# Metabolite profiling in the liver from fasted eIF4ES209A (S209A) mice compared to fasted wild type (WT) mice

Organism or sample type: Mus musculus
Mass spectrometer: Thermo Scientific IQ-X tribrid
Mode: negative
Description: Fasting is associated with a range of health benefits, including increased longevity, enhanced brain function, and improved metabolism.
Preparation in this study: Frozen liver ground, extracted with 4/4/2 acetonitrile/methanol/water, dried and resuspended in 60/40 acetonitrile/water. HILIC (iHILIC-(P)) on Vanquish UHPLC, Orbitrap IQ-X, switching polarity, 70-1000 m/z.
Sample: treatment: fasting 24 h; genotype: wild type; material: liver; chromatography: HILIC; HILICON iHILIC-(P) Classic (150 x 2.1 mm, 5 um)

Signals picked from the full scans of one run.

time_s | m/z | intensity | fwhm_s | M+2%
280 | 177.077 | 2.9e4 | 9 | -
280 | 154.062 | 2.2e4 | 11 | -
280 | 199.072 | 1.7e4 | 11 | -
280 | 238.076 | 1.5e4 | 14 | -
280 | 252.110 | 1.5e4 | 11 | -
280 | 110.072 | 1.3e4 | 8 | -
282 | 130.051 | 8.3e4 | 12 | -
282 | 213.113 | 3.4e4 | 12 | -
282 | 379.172 | 1.7e4 | 9 | -
282 | 167.035 | 1.4e4 | 9 | -
283 | 173.057 | 2.1e5 | 12 | -
283 | 160.062 | 1.7e5 | 8 | -
283 | 91.030 | 8.3e4 | 31 | -
283 | 116.929 | 8.0e4 | 22 | -
283 | 107.923 | 7.1e4 | 6 | -
283 | 308.125 | 4.7e4 | 12 | -
283 | 288.966 | 2.9e4 | 6 | -
283 | 216.854 | 2.5e4 | 6 | -
283 | 194.906 | 2.4e4 | 12 | -
283 | 108.423 | 1.5e4 | 26 | -
283 | 174.017 | 1.4e4 | 9 | -
283 | 154.018 | 1.4e4 | 8 | -
283 | 89.027 | 1.4e4 | 26 | -
283 | 382.551 | 1.3e4 | 28 | -
285 | 116.035 | 1.5e5 | 9 | -
285 | 74.025 | 1.1e5 | 11 | -
285 | 98.025 | 9.9e4 | 29 | -
285 | 208.073 | 3.5e4 | 9 | -
285 | 256.236 | 3.3e4 | 32 | -
285 | 104.035 | 2.5e4 | 8 | -
285 | 584.357 | 2.1e4 | 19 | -
285 | 377.142 | 1.9e4 | 32 | -
285 | 206.047 | 1.8e4 | 17 | -
285 | 220.065 | 1.7e4 | 9 | -
285 | 84.045 | 1.6e4 | 11 | -
286 | 167.058 | 5.8e4 | 66 | -
286 | 244.094 | 3.0e4 | 8 | -
286 | 216.015 | 2.4e4 | 64 | -
286 | 214.833 | 2.3e4 | 25 | -
286 | 226.083 | 2.2e4 | 9 | -
